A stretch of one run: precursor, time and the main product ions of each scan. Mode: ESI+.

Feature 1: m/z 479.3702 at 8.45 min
pic 121.0649 / 41
pic 254.2763 / 100
pic 282.3221 / 40
pic 309.1434 / 37
pic 419.3492 / 62
pic 420.3498 / 63
pic 464.5205 / 53
pic 464.5306 / 59
pic 465.5154 / 54
pic 479.3635 / 44

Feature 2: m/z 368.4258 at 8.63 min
pic 109.1064 / 6
pic 135.1205 / 6
pic 137.0974 / 6
pic 141.0744 / 13
pic 184.0733 / 10
pic 207.1234 / 8
pic 242.2492 / 7
pic 329.9794 / 6
pic 353.9418 / 6
pic 368.4251 / 100

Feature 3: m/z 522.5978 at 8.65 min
pic 123.1169 / 5
pic 149.0244 / 5
pic 239.1382 / 5
pic 254.0285 / 5
pic 265.2445 / 5
pic 268.3018 / 8
pic 278.2723 / 5
pic 464.4586 / 5
pic 507.0400 / 6
pic 522.5980 / 100

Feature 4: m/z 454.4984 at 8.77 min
pic 109.1028 / 16
pic 123.1187 / 22
pic 147.1107 / 14
pic 198.2211 / 18
pic 226.2493 / 25
pic 227.2596 / 15
pic 367.3304 / 14
pic 436.4842 / 20
pic 452.4326 / 15
pic 454.4934 / 100

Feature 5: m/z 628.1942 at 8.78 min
pic 223.0633 / 49
pic 225.0429 / 23
pic 297.0780 / 21
pic 299.0627 / 50
pic 355.0699 / 100
pic 356.0695 / 58
pic 357.0704 / 29
pic 359.0256 / 27
pic 371.1008 / 35
pic 373.0934 / 19

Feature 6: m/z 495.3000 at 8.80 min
pic 135.1183 / 11
pic 154.1264 / 10
pic 239.1162 / 10
pic 272.2497 / 13
pic 363.2010 / 10
pic 452.4178 / 10
pic 492.4028 / 24
pic 493.3470 / 10
pic 493.3987 / 11
pic 495.2987 / 100

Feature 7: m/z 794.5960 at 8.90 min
pic 184.0736 / 100
pic 185.0787 / 12
pic 651.5413 / 15
pic 655.5471 / 9
pic 735.5323 / 13
pic 736.5391 / 8
pic 737.5388 / 8
pic 791.6089 / 11
pic 792.5832 / 18
pic 794.5936 / 15

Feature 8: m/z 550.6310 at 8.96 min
pic 121.1049 / 12
pic 123.1213 / 12
pic 157.0923 / 11
pic 253.1802 / 10
pic 280.2221 / 11
pic 301.0287 / 12
pic 303.1846 / 13
pic 403.3327 / 11
pic 492.5493 / 13
pic 550.6294 / 100

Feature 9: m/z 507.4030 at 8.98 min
pic 187.1500 / 57
pic 236.2085 / 54
pic 254.2473 / 85
pic 258.2794 / 55
pic 271.3196 / 73
pic 286.3207 / 59
pic 447.3818 / 88
pic 448.3960 / 54
pic 492.5565 / 82
pic 507.3992 / 100

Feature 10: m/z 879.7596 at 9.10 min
pic 184.0738 / 79
pic 449.3317 / 17
pic 451.3764 / 100
pic 452.3800 / 19
pic 454.5006 / 21
pic 518.5009 / 24
pic 522.5912 / 19
pic 536.5037 / 29
pic 537.5144 / 20
pic 539.5185 / 18

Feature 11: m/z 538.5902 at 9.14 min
pic 125.1387 / 46
pic 132.0994 / 42
pic 160.1338 / 40
pic 179.0650 / 40
pic 184.0709 / 43
pic 282.3134 / 100
pic 382.3588 / 45
pic 478.1766 / 45
pic 521.4957 / 59
pic 536.5817 / 51

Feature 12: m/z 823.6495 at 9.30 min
pic 184.0737 / 100
pic 185.0763 / 7
pic 389.2545 / 7
pic 454.4984 / 7
pic 482.5283 / 34
pic 483.5311 / 15
pic 484.5428 / 6
pic 510.5660 / 12
pic 810.6086 / 7
pic 823.6414 / 7

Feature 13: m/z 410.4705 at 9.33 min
pic 109.0983 / 18
pic 131.0871 / 17
pic 139.1125 / 17
pic 145.1025 / 17
pic 161.0699 / 20
pic 163.1183 / 16
pic 181.1004 / 15
pic 191.0699 / 15
pic 353.3596 / 18
pic 410.4731 / 100

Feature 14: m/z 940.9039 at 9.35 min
pic 316.1820 / 19
pic 454.4981 / 20
pic 476.4044 / 14
pic 482.5418 / 22
pic 520.4291 / 20
pic 522.5954 / 100
pic 523.4073 / 22
pic 523.6030 / 38
pic 523.6612 / 13
pic 524.5964 / 26

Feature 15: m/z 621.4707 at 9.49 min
pic 109.1025 / 11
pic 252.2702 / 13
pic 264.2682 / 100
pic 265.2673 / 21
pic 266.2774 / 13
pic 282.2814 / 19
pic 561.4440 / 17
pic 618.6272 / 12
pic 619.4189 / 17
pic 621.4727 / 16

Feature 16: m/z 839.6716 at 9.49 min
pic 175.0975 / 15
pic 184.0755 / 100
pic 185.0774 / 20
pic 482.5331 / 58
pic 483.5309 / 16
pic 484.5880 / 20
pic 522.5922 / 23
pic 577.5266 / 14
pic 780.5874 / 22
pic 836.6099 / 15

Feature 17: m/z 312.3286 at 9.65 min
pic 98.1044 / 10
pic 107.0489 / 10
pic 107.9702 / 9
pic 131.0808 / 11
pic 142.1279 / 10
pic 144.1374 / 10
pic 155.0889 / 10
pic 213.1266 / 9
pic 295.3170 / 16
pic 312.3318 / 100

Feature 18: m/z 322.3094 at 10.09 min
pic 123.1099 / 5
pic 123.9582 / 7
pic 149.1428 / 6
pic 180.0607 / 6
pic 213.1134 / 6
pic 265.2502 / 5
pic 277.2411 / 6
pic 293.6789 / 7
pic 303.1455 / 6
pic 322.3096 / 100

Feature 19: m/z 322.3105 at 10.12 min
pic 96.0376 / 13
pic 109.1022 / 8
pic 143.0905 / 10
pic 189.1865 / 8
pic 241.1306 / 11
pic 249.2258 / 9
pic 290.7129 / 8
pic 308.0453 / 10
pic 320.1706 / 10
pic 322.3098 / 100

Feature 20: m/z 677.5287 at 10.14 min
pic 135.1146 / 15
pic 258.2786 / 12
pic 523.5810 / 15
pic 615.4609 / 25
pic 616.5864 / 14
pic 617.4982 / 21
pic 675.4745 / 56
pic 675.5803 / 35
pic 675.6787 / 16
pic 677.5334 / 100

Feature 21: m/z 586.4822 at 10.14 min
pic 95.0835 / 3
pic 139.1478 / 4
pic 182.8938 / 3
pic 255.2489 / 3
pic 277.2973 / 4
pic 285.2379 / 3
pic 287.2153 / 4
pic 529.4224 / 5
pic 584.6030 / 5
pic 586.4799 / 100

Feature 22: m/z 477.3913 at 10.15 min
pic 133.1199 / 24
pic 151.1107 / 24
pic 198.2239 / 33
pic 210.1847 / 100
pic 228.2315 / 66
pic 256.2682 / 39
pic 270.3080 / 31
pic 280.2744 / 25
pic 312.3264 / 30
pic 475.3719 / 29

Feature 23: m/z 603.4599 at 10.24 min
pic 133.0650 / 23
pic 169.1591 / 17
pic 324.3347 / 25
pic 438.2855 / 18
pic 483.4249 / 23
pic 543.4316 / 66
pic 601.4235 / 22
pic 601.4598 / 21
pic 601.5167 / 25
pic 603.4638 / 100

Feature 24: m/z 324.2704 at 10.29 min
pic 93.0706 / 4
pic 99.0370 / 5
pic 112.0204 / 9
pic 126.0337 / 5
pic 137.1123 / 5
pic 140.0560 / 4
pic 227.1344 / 5
pic 265.0038 / 4
pic 308.1108 / 5
pic 324.2717 / 100

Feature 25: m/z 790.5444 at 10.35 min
pic 164.0075 / 28
pic 181.1319 / 21
pic 184.0731 / 100
pic 511.5333 / 17
pic 522.5987 / 21
pic 605.5546 / 35
pic 725.5529 / 18
pic 787.6080 / 55
pic 788.6107 / 35
pic 790.5433 / 71

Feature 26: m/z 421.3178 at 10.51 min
pic 124.0815 / 11
pic 184.1692 / 10
pic 191.1040 / 10
pic 211.0893 / 19
pic 225.0145 / 10
pic 225.1010 / 10
pic 320.1472 / 10
pic 391.8394 / 10
pic 414.8595 / 11
pic 421.3191 / 100

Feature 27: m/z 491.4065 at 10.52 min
pic 109.0987 / 42
pic 111.0804 / 46
pic 121.1016 / 46
pic 148.9454 / 45
pic 175.1196 / 42
pic 224.1973 / 68
pic 282.3433 / 48
pic 313.2916 / 43
pic 335.2337 / 42
pic 489.3894 / 100

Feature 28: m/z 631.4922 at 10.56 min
pic 152.0288 / 10
pic 177.1074 / 9
pic 319.2264 / 18
pic 354.2680 / 8
pic 375.2560 / 11
pic 553.5398 / 8
pic 576.5005 / 13
pic 629.4501 / 17
pic 629.5717 / 9
pic 631.4893 / 100

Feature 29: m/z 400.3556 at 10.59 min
pic 165.0888 / 9
pic 172.1270 / 8
pic 203.1405 / 10
pic 231.1760 / 9
pic 244.1649 / 9
pic 271.1554 / 10
pic 369.3563 / 9
pic 395.0235 / 10
pic 398.3808 / 8
pic 400.3577 / 100

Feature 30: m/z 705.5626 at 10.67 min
pic 167.1230 / 8
pic 184.0738 / 100
pic 185.0757 / 13
pic 461.4698 / 8
pic 643.4918 / 9
pic 644.4979 / 8
pic 702.5979 / 16
pic 703.5140 / 19
pic 703.5583 / 11
pic 705.5551 / 24

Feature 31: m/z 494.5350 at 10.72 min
pic 244.2639 / 16
pic 254.2836 / 10
pic 256.2637 / 10
pic 268.3006 / 8
pic 270.2817 / 7
pic 378.4121 / 8
pic 422.3992 / 15
pic 423.4073 / 10
pic 492.5578 / 11
pic 494.5348 / 100

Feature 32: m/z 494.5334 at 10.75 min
pic 109.1048 / 7
pic 149.9527 / 6
pic 217.1167 / 7
pic 238.1094 / 6
pic 242.2404 / 9
pic 242.2858 / 9
pic 244.2668 / 6
pic 271.3229 / 6
pic 272.2970 / 22
pic 494.5327 / 100

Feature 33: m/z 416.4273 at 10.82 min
pic 125.0767 / 12
pic 132.1007 / 8
pic 134.0901 / 9
pic 149.0415 / 14
pic 179.0999 / 9
pic 210.0955 / 8
pic 312.1873 / 11
pic 371.2434 / 9
pic 371.7606 / 8
pic 416.4293 / 100

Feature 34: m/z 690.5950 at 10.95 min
pic 195.0887 / 9
pic 488.3758 / 9
pic 560.5469 / 11
pic 561.5417 / 9
pic 619.5729 / 30
pic 620.5719 / 15
pic 687.4637 / 10
pic 687.6418 / 15
pic 688.7062 / 10
pic 690.5979 / 100

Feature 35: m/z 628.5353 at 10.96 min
pic 97.0879 / 15
pic 97.1094 / 15
pic 111.1225 / 21
pic 123.1257 / 15
pic 313.2997 / 20
pic 560.5438 / 100
pic 561.5425 / 68
pic 562.5530 / 13
pic 562.5676 / 26
pic 571.5085 / 21

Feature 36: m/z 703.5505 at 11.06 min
pic 159.9591 / 14
pic 184.1009 / 100
pic 184.1401 / 13
pic 185.1068 / 20
pic 551.4007 / 15
pic 607.4936 / 18
pic 685.5350 / 47
pic 686.5459 / 34
pic 687.5573 / 17
pic 701.5183 / 63

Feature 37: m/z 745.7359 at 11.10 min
pic 125.0657 / 15
pic 184.1261 / 46
pic 325.3767 / 13
pic 490.8914 / 14
pic 551.5038 / 12
pic 620.7241 / 13
pic 685.6501 / 100
pic 685.7411 / 22
pic 686.6535 / 26
pic 687.6659 / 27

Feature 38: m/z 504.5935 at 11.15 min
pic 196.2424 / 14
pic 208.1845 / 13
pic 213.8937 / 11
pic 238.2540 / 21
pic 268.3381 / 17
pic 305.2880 / 11
pic 446.4916 / 12
pic 501.6046 / 11
pic 502.5302 / 12
pic 504.5919 / 100

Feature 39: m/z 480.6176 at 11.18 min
pic 151.1722 / 51
pic 166.1172 / 52
pic 182.2210 / 56
pic 228.2663 / 52
pic 258.3107 / 86
pic 284.3352 / 100
pic 326.1546 / 52
pic 381.6887 / 57
pic 385.6994 / 56
pic 478.7119 / 53

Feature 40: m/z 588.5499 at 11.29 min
pic 305.2965 / 33
pic 306.2765 / 100
pic 307.2789 / 21
pic 307.3105 / 22
pic 308.2922 / 86
pic 309.2923 / 18
pic 323.3033 / 33
pic 325.3190 / 54
pic 326.3211 / 26
pic 529.4501 / 17

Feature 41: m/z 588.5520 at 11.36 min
pic 305.2947 / 30
pic 306.2811 / 69
pic 307.2816 / 37
pic 307.3071 / 28
pic 308.2939 / 100
pic 309.2978 / 27
pic 323.3033 / 28
pic 325.3242 / 53
pic 326.3236 / 32
pic 531.4777 / 22

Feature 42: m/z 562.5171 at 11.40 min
pic 109.1014 / 12
pic 124.0867 / 11
pic 133.0943 / 12
pic 281.0064 / 12
pic 282.2788 / 29
pic 343.3409 / 10
pic 522.4286 / 11
pic 522.5648 / 17
pic 560.4984 / 58
pic 562.5160 / 100

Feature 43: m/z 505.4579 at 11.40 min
pic 182.1978 / 61
pic 247.1519 / 49
pic 256.2637 / 47
pic 270.3107 / 80
pic 280.2971 / 48
pic 284.2953 / 74
pic 303.1240 / 48
pic 502.1569 / 49
pic 503.4430 / 100
pic 505.4602 / 71

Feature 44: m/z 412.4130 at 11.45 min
pic 158.1759 / 13
pic 163.1685 / 11
pic 183.2044 / 10
pic 217.1113 / 12
pic 225.1217 / 12
pic 270.3173 / 13
pic 348.7481 / 11
pic 369.2510 / 12
pic 410.4901 / 13
pic 412.4133 / 100

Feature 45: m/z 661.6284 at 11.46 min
pic 110.0830 / 15
pic 135.1485 / 15
pic 252.3071 / 19
pic 253.1926 / 15
pic 264.3051 / 100
pic 282.3163 / 27
pic 395.3907 / 15
pic 599.6347 / 19
pic 659.6154 / 46
pic 661.6252 / 54

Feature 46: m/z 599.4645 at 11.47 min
pic 114.0887 / 11
pic 124.0886 / 13
pic 125.1327 / 13
pic 190.1112 / 10
pic 203.1797 / 10
pic 298.2642 / 11
pic 311.2996 / 16
pic 343.2049 / 10
pic 597.4961 / 16
pic 599.4657 / 100

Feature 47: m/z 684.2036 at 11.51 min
pic 221.0806 / 33
pic 239.0992 / 30
pic 299.0565 / 28
pic 355.0682 / 100
pic 359.0298 / 43
pic 361.0365 / 31
pic 429.0880 / 53
pic 430.0888 / 32
pic 431.0821 / 32
pic 615.4993 / 97

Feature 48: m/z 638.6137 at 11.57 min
pic 235.2471 / 26
pic 252.2705 / 31
pic 264.2671 / 100
pic 282.3124 / 24
pic 337.2727 / 36
pic 339.2903 / 34
pic 482.5288 / 28
pic 601.5247 / 36
pic 602.5219 / 22
pic 602.5860 / 26

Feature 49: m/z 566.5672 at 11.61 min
pic 267.2667 / 14
pic 282.2760 / 18
pic 282.3174 / 19
pic 283.2636 / 23
pic 311.2947 / 100
pic 506.5752 / 19
pic 522.5502 / 18
pic 564.5402 / 14
pic 564.6046 / 34
pic 566.5718 / 23

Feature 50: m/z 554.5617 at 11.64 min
pic 252.2677 / 30
pic 264.2711 / 100
pic 265.2784 / 30
pic 282.3184 / 28
pic 296.3333 / 19
pic 492.5562 / 28
pic 551.6225 / 19
pic 551.6401 / 19
pic 552.6045 / 26
pic 554.5682 / 28

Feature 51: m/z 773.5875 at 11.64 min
pic 145.1192 / 14
pic 184.0806 / 34
pic 264.2714 / 21
pic 427.2747 / 14
pic 494.5633 / 100
pic 574.5589 / 24
pic 575.5574 / 15
pic 592.5593 / 22
pic 769.8539 / 14
pic 773.5979 / 27

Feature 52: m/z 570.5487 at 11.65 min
pic 257.2678 / 3
pic 283.2662 / 11
pic 284.2700 / 4
pic 311.2962 / 100
pic 312.3002 / 20
pic 313.3022 / 6
pic 388.3492 / 4
pic 567.5677 / 5
pic 568.5778 / 7
pic 570.5509 / 11

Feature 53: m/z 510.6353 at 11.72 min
pic 187.1226 / 15
pic 226.2872 / 27
pic 256.3035 / 23
pic 258.3122 / 29
pic 282.3522 / 50
pic 284.3330 / 21
pic 286.3438 / 21
pic 321.2890 / 17
pic 493.7191 / 16
pic 508.6197 / 100

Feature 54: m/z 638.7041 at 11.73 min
pic 135.1381 / 7
pic 250.2907 / 10
pic 252.3052 / 21
pic 253.3072 / 13
pic 264.3065 / 100
pic 265.3125 / 19
pic 282.3235 / 22
pic 482.5903 / 23
pic 602.6797 / 10
pic 620.6996 / 8

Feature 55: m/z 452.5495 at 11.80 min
pic 130.9061 / 15
pic 222.2758 / 21
pic 241.2438 / 23
pic 256.3055 / 15
pic 286.3530 / 14
pic 387.4113 / 16
pic 405.3166 / 15
pic 418.4871 / 15
pic 450.3607 / 16
pic 452.5521 / 100

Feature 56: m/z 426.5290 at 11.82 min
pic 99.8860 / 31
pic 119.0242 / 37
pic 174.2131 / 31
pic 184.2345 / 34
pic 198.2514 / 96
pic 226.2845 / 47
pic 254.3185 / 100
pic 258.3164 / 36
pic 294.2256 / 31
pic 424.5075 / 75

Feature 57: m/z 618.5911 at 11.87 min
pic 124.0855 / 24
pic 166.0977 / 73
pic 255.2318 / 81
pic 264.2597 / 23
pic 283.2590 / 36
pic 289.1447 / 17
pic 495.5672 / 22
pic 615.5056 / 41
pic 616.6065 / 18
pic 618.5989 / 100

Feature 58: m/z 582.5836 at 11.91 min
pic 254.2816 / 16
pic 286.3181 / 18
pic 298.3123 / 46
pic 311.2931 / 40
pic 312.3002 / 26
pic 520.5923 / 32
pic 521.6422 / 15
pic 580.5106 / 18
pic 580.5803 / 25
pic 582.5853 / 100

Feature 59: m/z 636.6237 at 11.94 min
pic 239.2352 / 14
pic 250.2475 / 15
pic 264.2663 / 100
pic 265.2725 / 26
pic 282.2835 / 35
pic 283.2552 / 19
pic 311.2953 / 14
pic 482.5258 / 23
pic 494.5626 / 14
pic 634.6281 / 19

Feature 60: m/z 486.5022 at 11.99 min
pic 112.0722 / 11
pic 137.1239 / 11
pic 166.0936 / 11
pic 253.2707 / 12
pic 271.1714 / 11
pic 286.3060 / 12
pic 361.3086 / 12
pic 441.2523 / 11
pic 442.3805 / 15
pic 486.5005 / 100

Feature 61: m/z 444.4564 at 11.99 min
pic 124.0864 / 10
pic 125.1048 / 10
pic 173.1007 / 10
pic 192.0704 / 12
pic 245.9847 / 14
pic 256.2021 / 11
pic 273.1682 / 11
pic 387.7555 / 11
pic 442.4076 / 43
pic 444.4569 / 100

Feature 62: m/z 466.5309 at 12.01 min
pic 124.0919 / 10
pic 198.2230 / 11
pic 226.2509 / 12
pic 236.2465 / 10
pic 254.2829 / 19
pic 258.2800 / 10
pic 268.3073 / 17
pic 284.2908 / 9
pic 378.6841 / 10
pic 466.5318 / 100

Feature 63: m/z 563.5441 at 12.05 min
pic 252.2671 / 19
pic 264.2665 / 100
pic 265.2679 / 8
pic 281.2907 / 14
pic 282.2765 / 45
pic 299.3027 / 11
pic 307.3032 / 7
pic 308.2936 / 24
pic 309.2931 / 12
pic 325.3158 / 14

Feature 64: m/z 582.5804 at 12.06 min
pic 109.0972 / 49
pic 318.2893 / 51
pic 377.2108 / 50
pic 579.4935 / 52
pic 579.6710 / 55
pic 580.3448 / 62
pic 580.4919 / 100
pic 580.5914 / 50
pic 580.9047 / 49
pic 582.5812 / 96

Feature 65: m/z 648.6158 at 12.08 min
pic 264.2703 / 86
pic 282.2782 / 52
pic 282.3113 / 65
pic 587.5312 / 100
pic 588.5415 / 72
pic 645.4998 / 56
pic 645.5192 / 79
pic 645.5348 / 63
pic 646.5222 / 56
pic 646.6200 / 55

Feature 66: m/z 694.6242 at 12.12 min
pic 46.0207 / 23
pic 130.0974 / 21
pic 131.1197 / 22
pic 309.2802 / 30
pic 494.5633 / 35
pic 495.5595 / 21
pic 496.5659 / 21
pic 691.8257 / 21
pic 692.6282 / 28
pic 694.6224 / 100

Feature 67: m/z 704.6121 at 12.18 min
pic 128.0835 / 12
pic 166.1035 / 12
pic 167.1196 / 14
pic 184.0737 / 100
pic 494.5650 / 64
pic 495.5726 / 20
pic 588.5213 / 22
pic 666.5912 / 12
pic 701.5912 / 13
pic 704.6208 / 23

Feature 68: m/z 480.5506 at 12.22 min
pic 95.0860 / 17
pic 247.0541 / 19
pic 254.2860 / 15
pic 256.2710 / 11
pic 258.2720 / 10
pic 270.3120 / 20
pic 282.3132 / 15
pic 292.7617 / 11
pic 389.2827 / 10
pic 480.5544 / 100

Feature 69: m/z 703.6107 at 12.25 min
pic 177.0551 / 16
pic 184.0754 / 100
pic 185.0806 / 16
pic 494.5631 / 33
pic 495.5798 / 23
pic 577.4968 / 18
pic 588.5647 / 18
pic 701.5645 / 24
pic 701.5909 / 23
pic 703.6146 / 67

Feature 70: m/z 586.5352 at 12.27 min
pic 165.2030 / 8
pic 283.3236 / 7
pic 307.3114 / 40
pic 308.2948 / 100
pic 309.2998 / 28
pic 310.3046 / 8
pic 325.3221 / 57
pic 326.3252 / 12
pic 362.2573 / 8
pic 584.6014 / 15

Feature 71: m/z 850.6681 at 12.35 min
pic 124.0837 / 12
pic 137.1304 / 10
pic 154.1304 / 10
pic 230.1212 / 11
pic 494.5573 / 17
pic 495.5628 / 21
pic 564.6133 / 11
pic 630.5262 / 11
pic 846.6044 / 11
pic 850.6663 / 100

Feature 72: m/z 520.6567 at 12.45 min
pic 97.0886 / 16
pic 123.1385 / 15
pic 252.3040 / 17
pic 264.3053 / 52
pic 265.3152 / 20
pic 331.9504 / 13
pic 332.6861 / 14
pic 387.2052 / 14
pic 518.4670 / 13
pic 520.6568 / 100

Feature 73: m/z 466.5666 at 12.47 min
pic 144.1359 / 10
pic 147.0743 / 9
pic 149.1331 / 11
pic 172.0660 / 10
pic 197.1098 / 11
pic 213.1358 / 10
pic 240.2989 / 10
pic 242.2908 / 10
pic 367.6699 / 14
pic 466.5688 / 100

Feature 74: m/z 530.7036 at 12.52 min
pic 169.2075 / 14
pic 215.1744 / 14
pic 255.3212 / 11
pic 313.1583 / 13
pic 483.5621 / 13
pic 487.4125 / 12
pic 514.6580 / 11
pic 528.6705 / 12
pic 528.7288 / 39
pic 530.7023 / 100

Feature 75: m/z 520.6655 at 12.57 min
pic 97.1160 / 18
pic 166.1389 / 19
pic 208.1452 / 20
pic 253.1700 / 20
pic 264.3152 / 42
pic 282.3433 / 18
pic 331.3885 / 20
pic 384.3546 / 19
pic 408.0499 / 23
pic 520.6663 / 100

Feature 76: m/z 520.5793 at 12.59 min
pic 144.1194 / 20
pic 173.0720 / 19
pic 188.9073 / 20
pic 254.2866 / 46
pic 282.2774 / 31
pic 285.2914 / 20
pic 297.3450 / 20
pic 464.5208 / 26
pic 465.5161 / 21
pic 520.5824 / 100

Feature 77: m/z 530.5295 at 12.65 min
pic 109.0984 / 5
pic 176.1170 / 5
pic 191.0370 / 6
pic 284.3130 / 5
pic 337.9355 / 6
pic 488.4758 / 8
pic 516.3163 / 6
pic 526.1549 / 8
pic 528.5490 / 22
pic 530.5263 / 100

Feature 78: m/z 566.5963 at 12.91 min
pic 252.2706 / 32
pic 264.2610 / 34
pic 282.2730 / 37
pic 282.3145 / 63
pic 283.3184 / 60
pic 284.2952 / 100
pic 285.2992 / 41
pic 311.2977 / 33
pic 520.5768 / 50
pic 564.6157 / 34

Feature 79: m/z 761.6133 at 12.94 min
pic 124.0871 / 17
pic 179.1116 / 14
pic 184.0716 / 100
pic 258.2768 / 14
pic 310.2839 / 14
pic 508.5352 / 16
pic 643.5241 / 36
pic 758.5394 / 17
pic 759.5891 / 17
pic 761.6227 / 36

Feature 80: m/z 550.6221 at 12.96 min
pic 254.2839 / 22
pic 268.2950 / 33
pic 282.3142 / 79
pic 492.5475 / 24
pic 493.5625 / 22
pic 508.5365 / 20
pic 532.5445 / 29
pic 533.5528 / 18
pic 534.5555 / 38
pic 550.6269 / 100

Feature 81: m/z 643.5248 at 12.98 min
pic 205.0967 / 14
pic 263.0883 / 16
pic 289.0706 / 14
pic 291.1799 / 14
pic 303.2245 / 15
pic 321.3160 / 13
pic 371.3024 / 13
pic 585.5347 / 15
pic 641.6177 / 14
pic 643.5322 / 100

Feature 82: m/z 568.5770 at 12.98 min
pic 264.2727 / 21
pic 270.2826 / 21
pic 282.2766 / 24
pic 282.3180 / 48
pic 283.3112 / 19
pic 311.2903 / 25
pic 312.3001 / 22
pic 508.5283 / 24
pic 520.5936 / 22
pic 568.5780 / 100

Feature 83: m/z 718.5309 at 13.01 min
pic 93.9079 / 14
pic 184.0717 / 18
pic 339.0397 / 15
pic 340.2962 / 20
pic 421.2802 / 16
pic 482.5219 / 20
pic 508.5754 / 16
pic 576.5055 / 16
pic 577.5131 / 100
pic 578.5208 / 29

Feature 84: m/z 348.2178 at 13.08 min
pic 148.0863 / 48
pic 167.0745 / 10
pic 171.0131 / 10
pic 173.0362 / 9
pic 189.1138 / 13
pic 193.9022 / 10
pic 206.1413 / 27
pic 230.1403 / 100
pic 231.1435 / 22
pic 248.1521 / 20

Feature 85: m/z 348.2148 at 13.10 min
pic 148.0882 / 23
pic 149.0852 / 8
pic 191.1017 / 10
pic 206.1406 / 18
pic 207.1202 / 11
pic 214.0963 / 8
pic 229.8671 / 9
pic 230.1407 / 100
pic 231.1414 / 13
pic 307.1574 / 10

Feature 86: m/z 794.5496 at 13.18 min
pic 151.1450 / 17
pic 184.0737 / 100
pic 185.0762 / 11
pic 543.9651 / 9
pic 606.5333 / 12
pic 666.4857 / 26
pic 725.5568 / 54
pic 726.5523 / 17
pic 727.5688 / 12
pic 734.5712 / 12

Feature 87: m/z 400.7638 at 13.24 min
pic 125.0004 / 14
pic 184.0729 / 100
pic 257.9935 / 13
pic 258.1117 / 11
pic 264.2643 / 26
pic 293.1492 / 17
pic 295.1555 / 16
pic 302.1631 / 12
pic 343.6877 / 11
pic 379.2350 / 16

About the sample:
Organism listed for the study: Pseudomonas aeruginosa group
Instrument: maXis
Study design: Sputum samples from people with cystic fibrosis, healthy controls and a control group were grown in artificial media mimicking the CF lung at different pH values. The design tests how medium pH affects the metabolome of the resulting cultures. Raw sputum samples are also included.
Material: sputum culture in artificial CF medium
Setting: pH 6
Health: cystic fibrosis
Study: WinCF pH Experiments
Accession: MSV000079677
